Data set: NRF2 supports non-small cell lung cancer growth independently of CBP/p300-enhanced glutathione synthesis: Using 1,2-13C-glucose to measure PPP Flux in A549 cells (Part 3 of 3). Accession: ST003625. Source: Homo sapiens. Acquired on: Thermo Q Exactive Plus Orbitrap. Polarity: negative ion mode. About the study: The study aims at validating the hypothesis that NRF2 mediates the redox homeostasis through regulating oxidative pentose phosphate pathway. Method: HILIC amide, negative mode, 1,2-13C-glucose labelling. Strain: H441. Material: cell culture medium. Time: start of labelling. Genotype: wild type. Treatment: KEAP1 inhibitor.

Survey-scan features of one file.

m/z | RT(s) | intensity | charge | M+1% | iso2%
112.998 | 214 | 7.3e4 | - | - | -
224.068 | 214 | 5.5e5 | - | - | -
106.040 | 214 | 4.4e5 | - | - | -
133.040 | 214 | 3.8e5 | - | - | -
161.044 | 214 | 1.7e5 | - | - | -
151.051 | 214 | 1.5e5 | - | - | -
239.077 | 214 | 1.1e5 | - | - | -
263.985 | 214 | 7.5e4 | - | - | -
117.048 | 215 | 1.1e5 | - | - | -
124.990 | 215 | 1.0e5 | - | - | -
105.018 | 215 | 8.8e4 | - | - | -
62.984 | 215 | 7.7e4 | - | - | -
74.031 | 215 | 7.2e4 | - | - | -
222.076 | 215 | 6.7e5 | 1 | 9 | 37
124.065 | 215 | 2.7e5 | - | - | -
240.100 | 215 | 2.1e5 | - | - | -
246.121 | 215 | 1.8e5 | - | - | -
140.961 | 215 | 1.4e5 | - | - | -
242.087 | 215 | 1.3e5 | - | - | -
93.048 | 215 | 9.0e4 | - | - | -
255.063 | 215 | 7.4e4 | - | - | -
168.088 | 215 | 7.4e4 | - | - | -
249.095 | 215 | 7.4e5 | - | - | -
223.073 | 215 | 1.6e5 | - | - | -
248.845 | 215 | 1.3e5 | - | - | -
85.028 | 215 | 1.2e5 | - | - | -
92.042 | 215 | 9.9e4 | - | - | -
186.099 | 216 | 7.0e5 | 1 | 10 | -
185.093 | 216 | 1.3e5 | - | - | -
248.089 | 216 | 8.8e4 | - | - | -
128.003 | 216 | 8.1e4 | - | - | -
116.971 | 217 | 7.1e4 | - | - | -
248.850 | 217 | 8.1e4 | - | - | -
149.944 | 217 | 7.4e4 | - | - | -
201.534 | 218 | 2.0e5 | - | - | -
141.070 | 218 | 1.5e5 | - | - | -
141.010 | 218 | 1.5e5 | - | - | -
130.956 | 218 | 6.9e4 | - | - | -
310.902 | 218 | 1.4e5 | - | - | -
114.018 | 218 | 8.8e4 | - | - | -
95.979 | 218 | 7.4e4 | - | - | -
313.931 | 218 | 4.7e5 | - | - | -
219.007 | 218 | 1.4e5 | - | - | -
404.077 | 218 | 1.3e5 | - | - | -
202.036 | 218 | 9.0e4 | - | - | -
339.327 | 218 | 7.2e4 | - | - | -
171.065 | 218 | 3.3e5 | - | - | -
391.908 | 218 | 8.0e4 | - | - | -
173.081 | 219 | 1.7e5 | - | - | -
140.963 | 219 | 1.3e5 | - | - | -
234.921 | 219 | 9.1e4 | - | - | -
343.065 | 219 | 6.8e4 | - | - | -
314.930 | 219 | 2.2e5 | - | - | -
286.912 | 219 | 1.2e5 | - | - | -
106.040 | 219 | 3.0e5 | - | - | -
116.971 | 219 | 1.1e5 | - | - | -
127.075 | 219 | 1.0e5 | - | - | -
174.961 | 219 | 8.1e4 | - | - | -
121.039 | 219 | 8.0e4 | - | - | -
232.924 | 219 | 5.0e5 | - | - | -
342.062 | 219 | 3.5e5 | - | - | -
140.985 | 219 | 2.1e5 | - | - | -
366.993 | 219 | 9.2e4 | - | - | -
60.019 | 220 | 1.8e5 | - | - | -
125.899 | 220 | 1.8e5 | - | - | -
141.022 | 220 | 1.6e5 | - | - | -
209.004 | 220 | 9.2e4 | - | - | -
291.007 | 220 | 8.6e4 | - | - | -
141.070 | 221 | 1.5e5 | - | - | -
60.031 | 221 | 1.3e5 | - | - | -
249.100 | 221 | 1.2e5 | - | - | -
122.023 | 221 | 7.0e4 | - | - | -
141.010 | 221 | 1.3e5 | - | - | -
148.969 | 221 | 9.5e4 | - | - | -
106.040 | 222 | 1.0e6 | - | - | -
109.039 | 222 | 1.8e5 | - | - | -
124.050 | 222 | 8.8e4 | - | - | -
121.040 | 222 | 7.3e4 | - | - | -
284.056 | 223 | 1.3e5 | - | - | -
143.990 | 223 | 1.9e5 | - | - | -
463.012 | 223 | 1.4e5 | - | - | -
363.558 | 223 | 1.1e5 | - | - | -
300.009 | 223 | 1.0e5 | - | - | -
141.011 | 223 | 1.4e5 | - | - | -
125.899 | 223 | 1.3e5 | - | - | -
363.057 | 223 | 1.1e5 | - | - | -
325.311 | 223 | 9.5e4 | - | - | -
102.055 | 223 | 6.7e4 | - | - | -
156.943 | 223 | 1.3e5 | - | - | -
223.019 | 224 | 5.5e5 | - | - | -
248.845 | 224 | 1.2e5 | - | - | -
299.006 | 224 | 8.7e5 | - | - | -
115.039 | 224 | 5.3e5 | - | - | -
381.009 | 224 | 2.8e5 | - | - | -
129.055 | 224 | 3.9e5 | - | - | -
140.961 | 224 | 1.6e5 | - | - | -
415.075 | 225 | 1.3e5 | - | - | -
116.971 | 225 | 1.1e5 | - | - | -
125.899 | 225 | 1.3e5 | - | - | -
355.065 | 225 | 9.4e4 | - | - | -
249.103 | 225 | 9.9e4 | - | - | -
173.045 | 225 | 4.9e5 | 1 | 11 | -
117.018 | 226 | 6.7e5 | - | - | -
224.877 | 226 | 7.2e4 | - | - | -
188.056 | 226 | 2.5e5 | - | - | -
159.065 | 226 | 1.3e5 | - | - | -
125.899 | 226 | 1.2e5 | - | - | -
95.980 | 226 | 6.9e4 | - | - | -
109.039 | 227 | 1.4e5 | - | - | -
233.978 | 227 | 9.2e4 | - | - | -
305.023 | 227 | 2.8e5 | - | - | -
387.026 | 227 | 1.4e5 | - | - | -
141.069 | 227 | 1.3e5 | - | - | -
315.928 | 227 | 8.1e4 | - | - | -
142.019 | 228 | 1.0e6 | - | - | -
106.040 | 228 | 5.1e5 | - | - | -
118.926 | 228 | 2.8e5 | - | - | -
117.018 | 228 | 7.9e5 | - | - | -
60.019 | 228 | 1.5e5 | - | - | -
125.899 | 228 | 1.5e5 | - | - | -
119.946 | 228 | 1.4e5 | - | - | -
169.876 | 229 | 2.7e5 | - | - | -
146.907 | 229 | 1.5e5 | - | - | -
187.060 | 229 | 1.1e5 | - | - | -
141.011 | 229 | 1.0e5 | - | - | -
420.073 | 229 | 1.6e5 | 1 | 30 | -
141.010 | 229 | 1.5e5 | - | - | -
116.971 | 229 | 1.2e5 | - | - | -
401.078 | 229 | 9.9e4 | - | - | -
60.019 | 230 | 1.8e5 | - | - | -
125.899 | 230 | 1.3e5 | - | - | -
201.042 | 230 | 9.0e4 | - | - | -
248.990 | 230 | 7.1e4 | - | - | -
121.028 | 230 | 5.1e5 | - | - | -
248.846 | 230 | 1.4e5 | - | - | -
101.980 | 230 | 6.7e4 | - | - | -
106.040 | 230 | 3.9e5 | - | - | -
141.019 | 230 | 3.2e5 | - | - | -
223.539 | 230 | 2.0e5 | - | - | -
141.023 | 230 | 1.5e5 | - | - | -
344.049 | 230 | 1.1e6 | - | - | -
293.176 | 230 | 8.3e4 | - | - | -
364.727 | 230 | 8.2e4 | - | - | -
145.049 | 231 | 7.1e5 | - | - | -
124.000 | 231 | 7.0e5 | - | - | -
299.056 | 231 | 2.5e5 | 1 | 22 | -
217.011 | 231 | 1.2e5 | - | - | -
237.952 | 231 | 9.3e4 | - | - | -
425.049 | 231 | 7.4e4 | - | - | -
201.996 | 231 | 1.4e5 | - | - | -
278.000 | 232 | 4.1e5 | - | - | -
330.032 | 232 | 3.4e5 | - | - | -
216.944 | 232 | 1.2e5 | - | - | -
187.024 | 232 | 6.8e4 | - | - | -
99.007 | 232 | 5.5e5 | - | - | -
106.040 | 232 | 4.7e5 | - | - | -
141.070 | 232 | 1.5e5 | - | - | -
249.100 | 232 | 1.4e5 | - | - | -
60.031 | 232 | 1.3e5 | - | - | -
538.094 | 232 | 1.1e5 | - | - | -
290.984 | 232 | 9.9e4 | - | - | -
462.108 | 232 | 9.1e4 | - | - | -
126.055 | 232 | 7.2e4 | - | - | -
301.076 | 232 | 1.1e6 | 1 | 6 | -
160.910 | 232 | 1.1e6 | - | - | -
279.094 | 232 | 1.0e6 | 1 | 9 | -
154.098 | 232 | 5.8e5 | - | - | -
390.064 | 232 | 5.8e5 | 1 | 16 | 9
374.088 | 232 | 3.9e5 | - | - | -
398.123 | 232 | 2.9e5 | - | - | -
134.893 | 232 | 2.7e5 | - | - | -
60.019 | 232 | 1.9e5 | - | - | -
345.051 | 232 | 1.7e5 | - | - | -
432.111 | 232 | 1.7e5 | - | - | -
99.924 | 232 | 1.4e5 | - | - | -
484.142 | 232 | 1.1e5 | - | - | -
211.170 | 232 | 8.9e4 | - | - | -
332.019 | 232 | 8.6e4 | - | - | -
127.050 | 232 | 8.0e4 | - | - | -
95.979 | 232 | 7.9e4 | - | - | -
468.041 | 232 | 7.0e4 | - | - | -
316.024 | 233 | 1.2e6 | 1 | 16 | -
298.102 | 233 | 1.1e6 | 1 | 14 | -
433.205 | 233 | 7.1e5 | 1 | 24 | -
455.187 | 233 | 4.9e5 | 1 | 17 | -
198.088 | 233 | 4.5e5 | - | - | -
217.096 | 233 | 4.4e5 | - | - | -
161.044 | 233 | 2.2e5 | - | - | -
136.891 | 233 | 1.1e5 | - | - | -
159.029 | 233 | 9.3e4 | - | - | -
87.055 | 233 | 8.1e4 | - | - | -
321.064 | 233 | 7.9e4 | - | - | -
172.108 | 233 | 3.2e5 | - | - | -
238.080 | 233 | 2.0e5 | - | - | -
456.091 | 233 | 1.8e5 | - | - | -
60.001 | 233 | 1.1e5 | - | - | -
239.201 | 233 | 9.6e4 | - | - | -
402.100 | 233 | 7.0e4 | - | - | -
380.105 | 233 | 2.6e5 | - | - | -
60.019 | 233 | 2.0e5 | - | - | -
537.190 | 233 | 8.5e4 | - | - | -
354.086 | 233 | 8.0e4 | - | - | -
425.123 | 233 | 2.0e5 | 1 | 27 | -
247.990 | 233 | 1.1e5 | - | - | -
328.070 | 233 | 1.0e5 | - | - | -
131.034 | 234 | 3.9e5 | - | - | -
348.042 | 234 | 1.5e5 | - | - | -
302.055 | 234 | 1.1e5 | - | - | -
125.899 | 234 | 8.6e4 | - | - | -
106.040 | 234 | 9.3e5 | - | - | -
88.039 | 234 | 3.3e5 | - | - | -
369.097 | 234 | 8.4e4 | - | - | -
380.158 | 234 | 2.0e5 | - | - | -
327.086 | 234 | 1.1e5 | - | - | -
241.050 | 234 | 7.4e4 | - | - | -
433.067 | 234 | 1.0e6 | 1 | 25 | -
217.038 | 235 | 9.0e4 | - | - | -
285.040 | 235 | 1.0e6 | 1 | 17 | -
435.084 | 235 | 2.0e5 | 1 | 31 | -
208.032 | 235 | 1.6e5 | 2 | 29 | -
223.037 | 235 | 7.5e5 | - | - | -
234.921 | 235 | 6.7e4 | - | - | -
121.040 | 236 | 1.3e5 | - | - | -
106.040 | 236 | 8.2e5 | - | - | -
447.083 | 236 | 1.0e6 | 1 | 24 | -
366.548 | 236 | 8.2e4 | - | - | -
148.969 | 236 | 6.6e4 | - | - | -
179.047 | 237 | 7.7e4 | - | - | -
103.002 | 237 | 4.0e5 | - | - | -
138.970 | 237 | 3.1e5 | - | - | -
456.995 | 237 | 1.2e5 | - | - | -
125.899 | 238 | 1.5e5 | - | - | -
341.109 | 238 | 6.7e4 | - | - | -
106.040 | 238 | 1.0e6 | - | - | -
109.039 | 238 | 2.0e5 | - | - | -
130.050 | 238 | 1.2e5 | - | - | -
92.024 | 238 | 8.8e4 | - | - | -
124.050 | 238 | 8.8e4 | - | - | -
404.105 | 238 | 7.7e4 | - | - | -
449.063 | 238 | 7.1e4 | - | - | -
136.050 | 238 | 6.9e4 | - | - | -
107.035 | 238 | 6.7e4 | - | - | -
141.070 | 238 | 1.4e5 | - | - | -
256.961 | 239 | 1.4e5 | - | - | -
463.012 | 239 | 1.4e5 | - | - | -
248.847 | 239 | 1.2e5 | - | - | -
311.039 | 240 | 1.5e5 | - | - | -
116.971 | 240 | 1.2e5 | - | - | -
173.003 | 240 | 1.1e5 | - | - | -
209.934 | 240 | 6.9e4 | - | - | -
327.063 | 240 | 5.8e5 | 1 | 14 | -
208.934 | 240 | 5.4e5 | - | - | -
96.975 | 240 | 5.0e5 | - | - | -
125.899 | 240 | 1.7e5 | - | - | -
209.040 | 240 | 1.3e5 | - | - | -
249.100 | 240 | 1.3e5 | - | - | -
169.877 | 240 | 2.2e5 | - | - | -
420.092 | 240 | 2.0e5 | - | - | -
141.070 | 240 | 1.3e5 | - | - | -
365.054 | 240 | 1.1e5 | 3 | 89 | -
141.010 | 240 | 1.1e5 | - | - | -
119.946 | 240 | 9.6e4 | - | - | -
147.029 | 240 | 8.7e4 | - | - | -
391.908 | 240 | 7.4e4 | - | - | -
116.923 | 240 | 7.1e4 | - | - | -
216.992 | 240 | 6.7e4 | - | - | -
333.562 | 241 | 9.1e4 | - | - | -
381.009 | 241 | 3.0e5 | - | - | -
273.883 | 242 | 1.6e5 | - | - | -
350.860 | 242 | 1.1e5 | - | - | -
132.867 | 242 | 8.1e4 | - | - | -
272.883 | 242 | 7.5e5 | - | - | -
217.011 | 242 | 1.2e5 | - | - | -
121.040 | 242 | 1.1e5 | - | - | -
418.057 | 242 | 7.0e4 | - | - | -
155.946 | 242 | 8.5e4 | - | - | -
174.954 | 242 | 3.5e5 | - | - | -
387.026 | 242 | 1.3e5 | - | - | -
196.902 | 243 | 1.7e5 | - | - | -
141.010 | 243 | 1.1e5 | - | - | -
118.926 | 243 | 2.8e5 | - | - | -
98.971 | 243 | 2.4e5 | - | - | -
116.933 | 243 | 2.3e5 | - | - | -
140.962 | 243 | 1.2e5 | - | - | -
248.846 | 243 | 1.2e5 | - | - | -
217.011 | 243 | 9.8e4 | - | - | -
116.886 | 243 | 7.9e4 | - | - | -
117.927 | 243 | 1.2e6 | - | - | -
99.924 | 243 | 1.5e5 | - | - | -
146.907 | 243 | 1.2e5 | - | - | -
417.575 | 243 | 8.2e4 | - | - | -
195.905 | 244 | 6.6e5 | 1 | 12 | -
156.997 | 244 | 4.1e5 | - | - | -
118.926 | 244 | 2.9e5 | - | - | -
125.899 | 244 | 1.2e5 | - | - | -
343.068 | 244 | 1.2e5 | 2 | 33 | -
106.040 | 244 | 4.6e5 | - | - | -
141.070 | 244 | 9.2e4 | - | - | -
146.045 | 244 | 1.7e5 | - | - | -
181.009 | 244 | 6.8e4 | - | - | -
274.880 | 245 | 1.1e5 | - | - | -
116.971 | 245 | 9.6e4 | - | - | -
232.979 | 245 | 7.2e5 | - | - | -
342.567 | 245 | 3.4e5 | - | - | -
130.991 | 245 | 1.4e5 | - | - | -
74.023 | 245 | 1.2e5 | - | - | -
141.010 | 245 | 9.9e4 | - | - | -
355.978 | 245 | 8.8e4 | - | - | -
173.957 | 245 | 4.6e5 | - | - | -
169.876 | 245 | 2.2e5 | - | - | -
141.019 | 246 | 2.1e5 | - | - | -
371.570 | 246 | 8.9e4 | - | - | -
100.003 | 246 | 1.0e5 | - | - | -
125.899 | 247 | 1.5e5 | - | - | -
198.990 | 247 | 9.7e4 | - | - | -
151.062 | 247 | 1.7e5 | - | - | -
195.050 | 247 | 8.6e4 | - | - | -
144.065 | 247 | 7.4e4 | - | - | -
139.974 | 247 | 7.0e4 | - | - | -
162.939 | 247 | 5.6e5 | - | - | -
143.990 | 247 | 1.9e5 | - | - | -
72.992 | 247 | 1.8e5 | - | - | -
270.935 | 247 | 7.9e4 | - | - | -
314.980 | 248 | 3.8e5 | - | - | -
118.050 | 248 | 1.9e5 | - | - | -
217.011 | 248 | 1.3e5 | - | - | -
423.589 | 248 | 8.9e4 | 2 | 76 | -
336.971 | 248 | 7.5e4 | - | - | -
142.974 | 248 | 4.2e5 | - | - | -
249.100 | 248 | 1.2e5 | - | - | -
238.994 | 248 | 1.2e5 | - | - | -
101.980 | 248 | 7.6e4 | - | - | -
145.061 | 248 | 3.6e5 | - | - | -
396.983 | 248 | 1.3e5 | - | - | -
217.011 | 248 | 1.1e5 | - | - | -
141.070 | 248 | 1.1e5 | - | - | -
412.957 | 248 | 9.1e4 | - | - | -
178.983 | 248 | 7.1e4 | - | - | -
169.876 | 249 | 2.3e5 | - | - | -
257.015 | 249 | 1.3e5 | - | - | -
197.993 | 249 | 1.1e5 | - | - | -
320.997 | 249 | 1.0e5 | - | - | -
375.026 | 249 | 9.7e4 | - | - | -
368.912 | 249 | 6.7e4 | - | - | -
60.019 | 249 | 2.2e5 | - | - | -
106.040 | 250 | 8.1e5 | - | - | -
367.040 | 250 | 1.3e5 | - | - | -
105.045 | 250 | 7.5e4 | - | - | -
115.919 | 250 | 1.5e5 | - | - | -
342.051 | 250 | 6.8e4 | - | - | -
169.877 | 250 | 2.1e5 | - | - | -
125.899 | 250 | 1.7e5 | - | - | -
141.011 | 250 | 7.8e4 | - | - | -
409.591 | 250 | 7.4e4 | - | - | -
222.366 | 250 | 7.1e4 | - | - | -
478.986 | 250 | 7.0e4 | - | - | -
154.946 | 251 | 6.9e5 | - | - | -
387.026 | 251 | 7.0e4 | - | - | -
174.961 | 251 | 7.5e4 | - | - | -
237.364 | 252 | 1.4e5 | - | - | -
348.042 | 252 | 1.2e5 | - | - | -
217.011 | 252 | 1.2e5 | - | - | -
463.012 | 252 | 1.1e5 | - | - | -
402.578 | 252 | 9.0e4 | - | - | -
106.040 | 252 | 7.2e5 | - | - | -
233.924 | 252 | 9.5e4 | - | - | -
300.009 | 252 | 6.8e4 | - | - | -
237.030 | 252 | 3.3e5 | - | - | -
365.055 | 252 | 8.7e4 | - | - | -
125.899 | 253 | 1.5e5 | - | - | -
104.034 | 253 | 1.4e5 | - | - | -
143.070 | 253 | 3.2e5 | - | - | -
222.061 | 253 | 1.1e5 | - | - | -
305.023 | 253 | 1.6e5 | - | - | -
217.029 | 253 | 1.3e5 | - | - | -
174.933 | 253 | 8.9e4 | - | - | -
215.032 | 253 | 3.1e5 | - | - | -
242.051 | 253 | 1.9e5 | - | - | -
130.991 | 253 | 1.5e5 | - | - | -
278.981 | 253 | 1.1e5 | - | - | -
96.968 | 253 | 8.3e4 | - | - | -
235.953 | 254 | 1.1e6 | - | - | -
141.022 | 254 | 1.1e5 | - | - | -
142.025 | 254 | 9.7e4 | - | - | -
350.028 | 254 | 9.2e4 | - | - | -
354.086 | 254 | 9.1e4 | - | - | -
176.842 | 254 | 8.5e4 | - | - | -
367.541 | 254 | 7.8e4 | - | - | -
166.983 | 254 | 2.1e5 | - | - | -
131.045 | 254 | 2.0e5 | - | - | -
234.975 | 254 | 8.4e4 | - | - | -
116.971 | 254 | 7.6e4 | - | - | -
410.049 | 254 | 1.1e5 | - | - | -
456.995 | 254 | 1.0e5 | - | - | -
313.931 | 255 | 5.0e5 | - | - | -
109.039 | 255 | 2.4e5 | - | - | -
391.908 | 255 | 8.6e4 | - | - | -
410.574 | 255 | 7.3e4 | - | - | -
370.730 | 255 | 3.0e5 | 3 | 62 | -
314.930 | 255 | 2.3e5 | - | - | -
